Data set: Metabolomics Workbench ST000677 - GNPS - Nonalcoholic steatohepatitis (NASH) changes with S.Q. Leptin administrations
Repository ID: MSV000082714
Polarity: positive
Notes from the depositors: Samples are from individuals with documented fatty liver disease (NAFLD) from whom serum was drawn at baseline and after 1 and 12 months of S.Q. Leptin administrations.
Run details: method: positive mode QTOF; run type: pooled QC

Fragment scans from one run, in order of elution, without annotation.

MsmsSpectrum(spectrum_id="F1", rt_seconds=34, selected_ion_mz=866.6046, m_z=[453.1663, 866.5998, 454.1749], rel_int=[100, 99, 2])

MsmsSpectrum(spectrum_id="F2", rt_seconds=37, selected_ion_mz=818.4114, m_z=[415.2116, 432.2381, 818.4097, 387.1802, 404.2065, 119.0855, 281.1386, 135.0809], rel_int=[100, 61, 37, 28, 21, 9, 5, 2])

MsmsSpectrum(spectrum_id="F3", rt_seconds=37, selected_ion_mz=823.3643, m_z=[437.1928, 823.3646, 409.1612, 453.1682], rel_int=[100, 38, 25, 2])

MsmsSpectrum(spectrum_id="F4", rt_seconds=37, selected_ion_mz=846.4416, m_z=[415.2105, 432.2369, 846.4392, 119.0855, 281.1383, 135.0802, 397.2009, 295.1173], rel_int=[100, 52, 20, 12, 12, 5, 4, 4])

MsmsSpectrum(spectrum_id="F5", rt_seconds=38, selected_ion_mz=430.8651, m_z=[297.1323, 133.0647, 395.3008, 279.1220, 413.2989, 415.2107, 414.1976, 119.0844, 177.1260, 151.0793, 396.1904, 377.2954, 367.3174, 413.1974, 107.0868, 105.0696, 367.2971, 280.1207], rel_int=[100, 92, 29, 29, 17, 17, 15, 10, 9, 7, 5, 4, 4, 4, 4, 3, 3, 3])

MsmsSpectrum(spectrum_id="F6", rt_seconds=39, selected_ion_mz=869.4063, m_z=[455.1677, 454.1704, 453.1663], rel_int=[100, 74, 53])

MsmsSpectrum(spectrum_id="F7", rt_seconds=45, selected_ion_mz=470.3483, m_z=[453.3390, 159.1371, 461.8375, 203.1646, 59.0522, 217.1801, 173.1538, 417.3336, 145.1221, 115.1136, 103.0735, 89.0587, 147.1001, 101.0949, 263.1805, 438.1974, 399.3237, 435.3586], rel_int=[100, 25, 15, 13, 10, 9, 8, 7, 6, 6, 5, 5, 4, 4, 4, 4, 4, 4])

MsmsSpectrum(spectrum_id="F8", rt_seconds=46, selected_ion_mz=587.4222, m_z=[587.4219, 578.9086, 527.0826, 173.0786, 453.1625, 159.1384, 203.1642, 89.0583, 437.1863, 59.0525, 145.1215, 437.2089, 177.1125, 133.0855, 147.0990, 189.1483, 285.7121, 249.1680], rel_int=[100, 11, 4, 4, 4, 3, 2, 2, 2, 2, 2, 2, 2, 2, 2, 2, 1, 1])

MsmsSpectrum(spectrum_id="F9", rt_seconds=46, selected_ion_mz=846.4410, m_z=[415.2109, 432.2377, 846.4414, 119.0856, 281.1385, 135.0800], rel_int=[100, 30, 15, 8, 7, 3])

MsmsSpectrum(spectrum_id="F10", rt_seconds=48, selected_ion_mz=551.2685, m_z=[551.2631, 453.1663, 491.1188, 542.8828, 59.0633, 137.0697, 438.2055, 534.3863, 493.2180, 469.2126, 415.1915, 534.4288, 361.2656, 136.9437, 513.1257, 415.2282, 89.0586], rel_int=[100, 62, 18, 7, 6, 4, 3, 3, 2, 2, 2, 2, 2, 2, 2, 2, 1])

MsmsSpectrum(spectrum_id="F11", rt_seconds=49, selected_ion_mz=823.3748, m_z=[437.1928, 823.3757, 409.1707, 455.1713, 453.1712], rel_int=[100, 54, 25, 3, 2])

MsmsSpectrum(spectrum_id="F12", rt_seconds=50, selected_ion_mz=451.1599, m_z=[451.1639, 395.1021, 331.1308, 387.1899, 377.0914, 433.1502, 175.0141, 275.0681, 434.1812, 339.0400, 165.0300, 321.0315, 313.1197, 231.0826, 391.1679, 117.0098, 415.3055, 147.0186], rel_int=[100, 18, 16, 7, 7, 6, 4, 2, 2, 2, 2, 2, 2, 1, 1, 1, 1, 1])

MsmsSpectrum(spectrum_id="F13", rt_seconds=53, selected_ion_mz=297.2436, m_z=[150.0271, 149.0226, 280.1620, 297.2455, 279.2310, 206.0895, 205.0859, 281.0540, 95.0872, 243.2058, 121.0305, 135.1146, 261.2110, 123.1179, 183.1427, 153.1225, 219.1758, 145.1010], rel_int=[100, 99, 41, 37, 29, 22, 9, 5, 5, 4, 3, 3, 3, 2, 2, 2, 2, 2])

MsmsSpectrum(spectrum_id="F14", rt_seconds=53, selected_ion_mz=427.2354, m_z=[427.2354, 59.0623, 410.3170, 391.3205, 119.0867, 363.3225, 159.1376, 409.3294, 117.0887, 391.2837, 223.1639, 409.3073, 418.8175, 410.2828, 224.1665, 115.0532, 173.1561, 135.1159], rel_int=[100, 21, 10, 3, 3, 2, 2, 1, 1, 1, 1, 1, 1, 1, 1, 1, 1, 1])

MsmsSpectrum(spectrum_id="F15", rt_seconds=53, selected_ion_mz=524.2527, m_z=[451.1643, 524.2540, 395.1015, 331.1291, 507.2282, 433.1534, 387.1904, 377.0905], rel_int=[100, 20, 16, 10, 8, 8, 8, 5])

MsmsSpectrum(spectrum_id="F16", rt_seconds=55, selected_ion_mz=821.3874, m_z=[437.1930, 407.1821, 821.3838, 453.1658, 804.5737, 159.1377], rel_int=[100, 77, 62, 17, 5, 2])

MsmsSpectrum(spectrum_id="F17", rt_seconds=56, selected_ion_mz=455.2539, m_z=[455.2532, 59.0626, 438.2361, 453.7204, 438.3224, 437.3698, 119.0857, 438.3513], rel_int=[100, 29, 3, 2, 2, 1, 1, 1])

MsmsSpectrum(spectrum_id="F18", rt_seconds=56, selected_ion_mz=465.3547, m_z=[465.3542, 447.3491, 429.3356, 411.3239, 405.1681, 448.2109, 401.3414, 349.0915, 279.2268, 59.0628, 383.3322, 301.1427, 401.3563, 387.3245, 333.2449, 447.3106, 349.2888, 412.3324], rel_int=[100, 54, 41, 25, 23, 16, 12, 10, 9, 9, 7, 6, 6, 5, 5, 5, 5, 5])

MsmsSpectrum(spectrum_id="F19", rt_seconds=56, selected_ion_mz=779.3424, m_z=[437.1928, 365.1361, 779.3439, 365.2521, 381.1060], rel_int=[100, 69, 35, 4, 2])

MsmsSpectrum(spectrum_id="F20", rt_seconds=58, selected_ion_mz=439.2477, m_z=[119.0859, 439.2442, 261.1127, 133.0651, 421.3217, 403.3229, 111.0419, 305.1733, 404.3232, 385.3060, 319.1714, 319.1484, 421.3582, 305.1313, 245.1242, 263.1272, 343.3011, 422.3133], rel_int=[100, 74, 53, 11, 11, 9, 6, 5, 5, 5, 5, 4, 4, 4, 4, 4, 3, 3])

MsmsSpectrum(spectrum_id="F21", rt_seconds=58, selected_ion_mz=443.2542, m_z=[443.2542, 59.0630, 389.3401, 407.3503, 398.1989, 119.0860, 147.1156, 425.3653, 383.1975, 263.1324, 383.1671, 256.9763, 390.3310, 390.3479, 145.1050, 301.1436, 371.3190, 120.0899], rel_int=[100, 28, 13, 5, 4, 4, 2, 2, 2, 1, 1, 1, 1, 1, 1, 1, 1, 1])

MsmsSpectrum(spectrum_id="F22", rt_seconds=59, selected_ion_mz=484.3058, m_z=[467.3633, 484.3060, 431.3484, 449.3633, 88.1133, 403.3566, 413.3420, 389.3411, 173.1540, 59.0515, 217.1798, 115.1122, 327.2013, 421.3756, 159.1387, 333.2795, 100.1123, 395.3300], rel_int=[100, 90, 52, 39, 35, 32, 29, 7, 7, 5, 4, 4, 4, 4, 3, 3, 3, 3])

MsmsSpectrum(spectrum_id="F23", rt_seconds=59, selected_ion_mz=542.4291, m_z=[184.0726, 542.4259, 524.3134, 230.2472, 525.1812, 104.1079, 525.3950, 469.1162, 124.9996, 159.1402, 86.0970, 469.1375, 413.0535, 507.3744, 258.1118], rel_int=[100, 58, 34, 24, 21, 16, 14, 7, 5, 4, 3, 3, 3, 3, 3])

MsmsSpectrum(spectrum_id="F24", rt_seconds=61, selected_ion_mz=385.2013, m_z=[133.0640, 251.1274, 385.1999, 367.1911, 235.1352, 368.2870, 59.0626, 265.1472, 151.0751, 332.2685, 367.3344, 350.2806, 130.0524, 367.2429, 325.1628, 133.0953, 88.1121], rel_int=[100, 50, 17, 9, 9, 8, 7, 6, 5, 4, 4, 3, 3, 3, 3, 2, 2])

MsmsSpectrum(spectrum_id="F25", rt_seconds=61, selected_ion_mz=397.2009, m_z=[397.1999, 119.0853, 263.1262, 337.2015, 135.0824, 133.0626, 107.0840, 59.0625, 199.1137, 379.3268, 379.2608, 111.0423, 129.0562, 229.1868, 388.7973, 379.2883, 117.0678, 69.0336], rel_int=[100, 59, 42, 11, 5, 4, 3, 3, 2, 2, 2, 2, 2, 2, 2, 2, 1, 1])

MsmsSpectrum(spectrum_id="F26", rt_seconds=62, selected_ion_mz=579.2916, m_z=[301.1408, 579.2891, 570.9005, 519.2914, 543.2748, 300.1847, 562.4017], rel_int=[100, 41, 7, 4, 3, 3, 2])

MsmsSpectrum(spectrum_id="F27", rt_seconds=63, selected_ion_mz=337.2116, m_z=[337.2119, 59.0631, 133.0640, 187.1109, 279.0938, 159.1170, 157.1005, 319.2567, 216.9496], rel_int=[100, 55, 7, 6, 4, 4, 1, 1, 1])

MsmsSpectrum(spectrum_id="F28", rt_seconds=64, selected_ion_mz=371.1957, m_z=[371.1974, 59.0629, 268.2624, 315.1411, 185.1325, 289.1762, 157.1019, 221.1510, 133.0617, 268.9795, 145.1012, 259.1912, 129.0520], rel_int=[100, 93, 18, 10, 6, 5, 4, 3, 2, 2, 2, 2, 2])

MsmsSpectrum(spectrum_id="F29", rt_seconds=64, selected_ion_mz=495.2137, m_z=[495.2126, 184.0722, 185.0754, 435.1625, 477.3167, 435.1412, 413.2589, 374.9374, 477.3770, 477.2259, 437.1962, 460.3471, 104.1071, 124.9975, 415.2801, 165.0892, 312.2545, 437.1775], rel_int=[100, 21, 6, 4, 3, 2, 2, 2, 1, 1, 1, 1, 1, 1, 1, 1, 1, 1])

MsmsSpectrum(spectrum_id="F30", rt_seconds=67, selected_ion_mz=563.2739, m_z=[563.2739, 503.3044, 59.0621, 503.1849, 503.2238, 483.4165, 205.1327, 527.3155, 509.3282, 504.3364, 459.1637, 557.3829, 519.1555, 503.3284, 405.1602, 131.1109, 235.1598, 217.1890], rel_int=[100, 10, 8, 4, 4, 3, 3, 2, 2, 2, 2, 1, 1, 1, 1, 1, 1, 1])

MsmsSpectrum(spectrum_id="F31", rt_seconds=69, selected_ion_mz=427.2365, m_z=[427.2324, 59.0632, 409.3213, 418.3132, 217.1724, 119.0845, 293.1506, 115.1148, 418.3240, 391.3164, 88.1133, 418.8102, 263.2374, 410.3056, 409.3513, 89.1170, 107.0876, 133.0908], rel_int=[100, 18, 6, 5, 4, 4, 4, 3, 3, 3, 3, 2, 2, 2, 2, 2, 1, 1])

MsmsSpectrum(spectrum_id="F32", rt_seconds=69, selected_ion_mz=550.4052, m_z=[550.4025, 541.8928, 533.2521, 399.1743, 533.3782, 515.3622, 119.0843, 147.1045, 159.1363, 59.0510, 293.2023, 203.1598, 119.0512, 491.2881, 191.1283, 189.1460, 542.4097, 205.1486], rel_int=[100, 22, 12, 8, 6, 6, 4, 4, 3, 3, 3, 3, 3, 2, 2, 2, 2, 2])

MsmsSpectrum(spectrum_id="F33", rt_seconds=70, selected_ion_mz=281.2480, m_z=[151.0285, 150.0273, 149.0232, 281.2482, 207.0909, 263.2362, 206.0928, 205.0841, 123.0334, 135.0810, 121.0290, 57.0757, 133.1042, 245.2242, 235.2509, 135.1111, 105.0657], rel_int=[100, 77, 58, 21, 18, 10, 10, 6, 5, 4, 4, 3, 3, 2, 2, 2, 2])

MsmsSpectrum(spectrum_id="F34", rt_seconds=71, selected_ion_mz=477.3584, m_z=[477.3547, 468.8443, 441.3649, 336.2591, 459.3840, 460.2938, 159.1359, 89.0622, 59.0504, 205.1403, 103.0760, 423.3124, 270.7070, 203.1707, 372.7829, 161.1152, 469.3466, 59.0585], rel_int=[100, 18, 7, 4, 3, 3, 2, 2, 2, 2, 2, 2, 2, 2, 2, 2, 2, 2])

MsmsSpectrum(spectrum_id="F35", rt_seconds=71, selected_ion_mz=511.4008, m_z=[511.4023, 476.3812, 458.3679, 493.3857, 494.3859, 457.3709, 475.3719, 440.3676, 430.3757, 451.2228, 325.2266, 439.3521, 475.3971, 97.0762, 494.2211, 59.0615, 405.3643, 398.2034], rel_int=[100, 57, 41, 40, 38, 16, 15, 14, 13, 10, 9, 7, 7, 6, 6, 6, 5, 5])

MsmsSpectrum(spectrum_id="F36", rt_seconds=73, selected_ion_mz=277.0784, m_z=[277.0813, 235.0335, 140.9918, 121.0289, 112.9979, 138.9935, 216.9574, 158.0094, 260.1053, 217.0404, 98.9798, 194.0936], rel_int=[100, 90, 60, 21, 8, 3, 3, 3, 3, 2, 2, 2])

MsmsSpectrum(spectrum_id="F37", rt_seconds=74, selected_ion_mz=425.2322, m_z=[133.0650, 291.1601, 425.2321, 135.0798, 187.1104, 233.1129, 85.0300, 99.0424, 159.1148, 177.1244, 408.3346, 390.3354, 141.0935, 372.2964, 275.1638, 86.0368, 389.3322, 383.1880], rel_int=[100, 83, 69, 24, 23, 18, 17, 13, 13, 11, 10, 10, 10, 8, 8, 8, 6, 6])

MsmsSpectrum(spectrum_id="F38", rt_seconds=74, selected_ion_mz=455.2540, m_z=[455.2519, 59.0630, 419.3493, 446.8289, 119.0852, 401.3398, 395.3513, 437.3624, 395.1726, 397.2183, 391.3562, 438.3363, 319.2569, 159.1362, 402.3160, 263.1238, 161.1285, 437.3351], rel_int=[100, 39, 12, 10, 7, 7, 4, 3, 3, 3, 3, 2, 2, 1, 1, 1, 1, 1])

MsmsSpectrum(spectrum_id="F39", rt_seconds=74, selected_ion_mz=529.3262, m_z=[529.3281, 494.3977, 512.3994, 59.0624, 520.3819, 458.3776, 476.3708, 520.8820, 512.2763, 159.1376, 456.2846, 396.3536, 494.3730, 307.2011, 512.4201, 436.7568, 516.2921, 352.2607], rel_int=[100, 7, 7, 6, 4, 4, 4, 4, 3, 3, 2, 2, 2, 2, 2, 2, 2, 1])

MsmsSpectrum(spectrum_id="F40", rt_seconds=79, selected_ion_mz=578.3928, m_z=[520.3393, 578.3925, 184.0728, 502.3273], rel_int=[100, 16, 11, 6])

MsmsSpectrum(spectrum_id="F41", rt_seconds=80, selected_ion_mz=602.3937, m_z=[544.3398, 602.3896, 184.0733, 526.3346, 104.1075], rel_int=[100, 24, 10, 5, 2])

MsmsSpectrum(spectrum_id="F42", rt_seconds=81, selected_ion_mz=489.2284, m_z=[489.2263, 59.0616, 472.2718, 429.2561, 471.3496, 416.2172, 119.0857, 431.1684, 249.1123, 359.3124, 250.1160, 415.2189, 418.3765, 134.0651, 120.0871, 454.4047, 231.1016, 135.0768], rel_int=[100, 26, 11, 6, 5, 4, 4, 4, 3, 3, 3, 2, 2, 2, 2, 1, 1, 1])

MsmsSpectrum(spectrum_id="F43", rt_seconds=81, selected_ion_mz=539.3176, m_z=[539.3129, 521.4208, 502.3263, 104.1064, 455.1906, 504.4147, 503.4178, 319.1968, 391.3454, 509.7814, 337.2765, 522.4206, 503.3467, 502.2542, 485.3933, 503.3899, 499.2146, 407.3171], rel_int=[100, 22, 9, 7, 7, 5, 4, 4, 3, 3, 3, 3, 3, 3, 3, 2, 2, 2])

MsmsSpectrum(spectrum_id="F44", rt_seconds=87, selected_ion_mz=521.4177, m_z=[184.0733, 503.3327, 185.0762, 104.1078, 105.1108, 519.6852, 124.9997, 338.2778, 86.0973, 444.2601, 258.1094, 166.0625], rel_int=[100, 68, 32, 25, 7, 6, 6, 5, 4, 3, 3, 2])

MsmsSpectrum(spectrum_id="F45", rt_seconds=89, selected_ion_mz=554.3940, m_z=[496.3388, 184.0724, 554.3935, 519.4038, 537.4180, 478.3279], rel_int=[100, 37, 22, 5, 5, 4])

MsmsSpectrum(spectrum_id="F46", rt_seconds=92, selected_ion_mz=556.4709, m_z=[521.4214, 371.2280, 539.4285, 503.4106, 133.0857, 498.3450, 177.1116, 89.0603, 391.3591, 379.2859, 485.3996, 467.3893, 405.3749, 221.1403, 327.2021, 343.2637, 497.3456, 283.1744], rel_int=[100, 92, 58, 32, 20, 14, 12, 9, 9, 6, 6, 6, 5, 4, 4, 4, 3, 3])

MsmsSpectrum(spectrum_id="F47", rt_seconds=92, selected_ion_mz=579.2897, m_z=[301.1407, 579.2977, 521.3430, 519.3250, 520.3437], rel_int=[100, 28, 21, 7, 4])

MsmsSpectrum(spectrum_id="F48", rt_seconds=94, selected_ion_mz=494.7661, m_z=[476.3680, 477.3637, 184.0701, 458.3640, 477.2181, 459.3716, 435.1785, 440.3553, 478.3260, 477.4057, 435.1588, 434.3876, 379.1118, 476.3910, 492.3535, 477.2354, 476.2277, 476.2955], rel_int=[100, 78, 65, 47, 36, 35, 29, 23, 18, 18, 17, 17, 16, 15, 12, 12, 12, 12])

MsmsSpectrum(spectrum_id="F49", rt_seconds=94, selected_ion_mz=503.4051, m_z=[503.4013, 444.2784, 486.3480, 467.3909, 297.0654, 485.4053, 314.2774, 251.1058, 486.2928, 233.0985, 319.2800, 485.2936, 360.2015, 443.2981, 485.3659, 190.1607, 235.1667, 119.0843], rel_int=[100, 31, 26, 12, 10, 9, 6, 5, 5, 5, 4, 4, 4, 3, 3, 3, 3, 3])

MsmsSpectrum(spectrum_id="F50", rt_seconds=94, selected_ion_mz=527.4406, m_z=[527.4408, 59.0631, 502.3325, 484.2519, 467.1672, 510.3791, 510.3281, 492.3893, 104.1099, 184.0762, 279.2295, 518.3335, 518.3688, 478.3460, 509.3991, 507.3497, 474.3861, 468.2570], rel_int=[100, 19, 5, 4, 4, 3, 2, 2, 2, 2, 2, 2, 2, 1, 1, 1, 1, 1])

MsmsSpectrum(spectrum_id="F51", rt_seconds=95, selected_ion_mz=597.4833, m_z=[597.4779, 496.3395, 535.2884, 59.0621, 497.3439, 184.0734, 319.2289, 518.3320, 579.5121, 319.1092, 567.3031, 537.3259, 104.1059, 561.4933, 544.4181, 562.4317, 420.3477], rel_int=[100, 60, 10, 9, 7, 7, 7, 5, 3, 3, 2, 2, 2, 2, 2, 1, 1])

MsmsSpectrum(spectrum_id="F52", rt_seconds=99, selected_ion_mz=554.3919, m_z=[496.3387, 554.3933, 184.0725, 478.3283, 104.1069], rel_int=[100, 14, 12, 8, 3])

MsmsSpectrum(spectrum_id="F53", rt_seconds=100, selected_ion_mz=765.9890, m_z=[518.3215, 765.9885, 459.2468, 519.3216], rel_int=[100, 23, 19, 4])

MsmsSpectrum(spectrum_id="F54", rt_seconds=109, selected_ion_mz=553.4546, m_z=[553.4586, 536.4203, 497.0800, 59.0626, 535.4026, 497.1039, 535.4316, 88.1139, 536.3972, 518.4045, 517.3868, 517.4327, 499.4535, 544.3669, 493.1611, 433.1440, 119.0886, 281.1337], rel_int=[100, 16, 13, 11, 9, 7, 6, 6, 5, 5, 5, 5, 5, 4, 3, 3, 3, 3])

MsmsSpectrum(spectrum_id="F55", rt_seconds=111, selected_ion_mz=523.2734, m_z=[184.0732, 505.3489, 185.0762, 104.1075, 340.2924, 124.9996, 105.1106, 521.6959, 446.2729, 86.0976, 258.1096, 504.3465, 339.2930, 166.0618], rel_int=[100, 59, 30, 23, 7, 6, 6, 5, 3, 3, 3, 2, 2, 2])

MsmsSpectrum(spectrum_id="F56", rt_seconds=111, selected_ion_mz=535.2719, m_z=[518.2644, 255.1554, 119.0856, 504.3485, 476.2221, 457.2143, 59.0635, 339.2603, 263.1266, 339.2439, 517.3769, 475.2264, 476.2716, 517.4203, 475.2817, 500.3879, 104.1082, 476.2851], rel_int=[100, 30, 19, 16, 14, 14, 14, 13, 12, 11, 11, 9, 8, 8, 8, 8, 7, 7])

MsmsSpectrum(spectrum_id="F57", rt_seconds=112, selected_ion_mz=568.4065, m_z=[510.3562, 568.4009, 184.0741, 509.2623, 550.4435, 104.1089, 551.4362, 508.3573], rel_int=[100, 30, 27, 9, 3, 2, 2, 2])

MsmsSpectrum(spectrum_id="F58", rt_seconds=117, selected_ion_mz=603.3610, m_z=[325.2113, 603.3615, 301.1422, 545.3453, 323.1932, 518.3352], rel_int=[100, 55, 22, 3, 2, 2])

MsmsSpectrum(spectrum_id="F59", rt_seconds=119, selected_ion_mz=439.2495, m_z=[319.1931, 439.2469, 379.2194, 422.3509, 161.1257, 207.0997, 337.2005, 421.1953, 320.1973, 263.1290, 404.3354, 133.0620, 135.0804, 267.2877, 159.1140, 421.3673], rel_int=[100, 39, 25, 7, 5, 4, 4, 4, 4, 3, 3, 3, 3, 3, 2, 2])

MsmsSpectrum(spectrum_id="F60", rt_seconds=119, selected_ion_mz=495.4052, m_z=[495.4026, 477.3980, 459.3793, 441.3739, 431.3937, 435.1655, 477.2314, 417.3745, 478.3987, 317.2401, 435.1880, 423.3648, 375.3282, 335.2548, 377.3103, 319.2567, 315.2336, 405.3649], rel_int=[100, 64, 39, 27, 10, 8, 8, 7, 7, 6, 5, 4, 4, 3, 3, 3, 3, 3])

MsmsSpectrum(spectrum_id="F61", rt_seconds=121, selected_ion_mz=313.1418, m_z=[149.0218, 91.0555, 313.1461, 205.0881, 281.2431, 239.0744, 268.2653, 295.2247, 59.0597], rel_int=[100, 76, 46, 37, 8, 8, 4, 4, 3])

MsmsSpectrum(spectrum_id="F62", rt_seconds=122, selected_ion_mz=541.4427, m_z=[505.4247, 523.4372, 524.4307, 506.4360, 483.3667, 541.4473, 488.4166, 317.2773, 261.2130, 469.4096, 470.4045, 225.1813, 488.4332, 487.4142, 524.3471, 104.1072, 506.4704, 281.2481], rel_int=[100, 72, 53, 51, 46, 34, 21, 15, 13, 12, 11, 10, 9, 9, 9, 8, 8, 7])

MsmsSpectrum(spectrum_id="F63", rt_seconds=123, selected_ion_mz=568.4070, m_z=[510.3564, 568.4097, 184.0731, 492.3430, 104.1075], rel_int=[100, 16, 10, 7, 2])

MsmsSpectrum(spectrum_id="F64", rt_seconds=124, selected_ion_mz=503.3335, m_z=[503.3342, 447.1959, 313.1193, 227.0446, 467.3883, 444.2607, 257.0549, 283.1104, 485.3890, 313.1374, 171.1109, 301.1446, 229.0110], rel_int=[100, 10, 5, 2, 1, 1, 1, 1, 1, 1, 1, 1, 1])

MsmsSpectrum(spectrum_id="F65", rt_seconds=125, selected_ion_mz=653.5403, m_z=[653.5443, 123.0913, 597.0994, 59.0622, 636.4776, 511.3775, 600.4605, 540.0566, 532.2753, 533.3406, 650.6569, 597.1365, 533.3553, 375.2324, 551.1700, 177.1140, 533.3210], rel_int=[100, 10, 9, 6, 3, 3, 3, 3, 2, 2, 2, 2, 2, 2, 1, 1, 1])

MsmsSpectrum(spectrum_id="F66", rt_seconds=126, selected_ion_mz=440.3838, m_z=[440.3849, 423.3595, 241.1535, 240.1527, 239.1476, 405.3357, 377.3347, 133.0847, 89.0592, 387.3349, 91.0682, 387.3141, 423.2413, 422.3750, 135.0972, 422.3449, 134.0850, 369.3128], rel_int=[100, 40, 30, 27, 23, 15, 7, 7, 7, 5, 4, 3, 3, 3, 3, 3, 2, 2])

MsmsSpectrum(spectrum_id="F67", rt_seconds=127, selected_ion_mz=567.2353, m_z=[567.2403, 59.0624, 532.4317, 507.2793, 549.4536, 526.2279, 507.3362, 565.5978, 496.4395, 319.1873, 291.1607, 507.3099, 507.1160, 279.1127], rel_int=[100, 9, 3, 3, 3, 3, 2, 2, 1, 1, 1, 1, 1, 1])

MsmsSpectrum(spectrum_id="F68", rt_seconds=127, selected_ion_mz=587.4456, m_z=[570.4725, 527.3018, 534.4604, 318.2632, 281.2592, 516.4542, 282.2523, 552.4267, 552.5030, 300.2545, 489.1164, 281.2433, 531.1275, 471.1017, 569.4426, 317.2718, 543.2776, 305.1721], rel_int=[100, 99, 79, 60, 42, 42, 31, 31, 31, 27, 26, 24, 24, 23, 19, 19, 18, 18])

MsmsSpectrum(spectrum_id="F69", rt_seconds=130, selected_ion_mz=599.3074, m_z=[599.3105, 531.2733, 111.0925, 219.1739, 119.0867, 397.1963, 69.0464, 59.0667, 526.2770, 582.2252, 581.4218, 563.4884, 539.1215, 263.1266, 184.0688, 133.0621, 597.5609, 307.1225], rel_int=[100, 47, 16, 12, 10, 8, 7, 6, 4, 4, 4, 3, 3, 3, 3, 3, 3, 3])

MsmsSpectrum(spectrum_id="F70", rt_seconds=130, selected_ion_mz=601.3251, m_z=[601.3270, 71.0622, 533.2863, 133.0644, 541.3204, 345.2068, 565.3947, 557.3956, 541.3548, 377.2015, 599.4444, 584.4521, 583.3676, 541.2645, 533.2560, 481.1964], rel_int=[100, 14, 2, 1, 1, 1, 1, 1, 1, 1, 1, 1, 1, 1, 1, 1])

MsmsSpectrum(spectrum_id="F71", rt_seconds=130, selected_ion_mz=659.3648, m_z=[129.1017, 553.2554, 87.0565, 171.1481, 623.4583, 128.1155, 599.3597, 553.2811, 171.1286, 641.2249, 601.2046, 601.3950, 599.2509, 129.1372, 177.1185, 624.4577], rel_int=[100, 21, 12, 11, 8, 6, 6, 6, 4, 4, 4, 4, 4, 3, 2, 2])

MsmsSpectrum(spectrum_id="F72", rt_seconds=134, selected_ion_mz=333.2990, m_z=[151.0975, 316.2653, 254.9978, 89.0596, 190.0944, 91.0529, 241.2665, 111.1121, 150.0677, 241.2813, 240.2630, 148.0422, 316.1386, 316.2503], rel_int=[100, 37, 33, 31, 28, 27, 19, 17, 15, 13, 13, 10, 7, 7])

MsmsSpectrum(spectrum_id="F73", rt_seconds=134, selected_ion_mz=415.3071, m_z=[295.1949, 355.2169, 119.0852, 313.2056], rel_int=[100, 24, 8, 5])

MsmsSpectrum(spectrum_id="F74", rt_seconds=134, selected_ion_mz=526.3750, m_z=[526.3767, 509.1825, 184.0734, 185.0766, 186.0763, 509.4078, 453.1222, 508.3635, 327.2054, 491.3959, 473.4016, 508.3448, 321.0363, 491.4237, 397.0692], rel_int=[100, 46, 26, 11, 7, 5, 4, 3, 3, 3, 2, 2, 2, 1, 1])
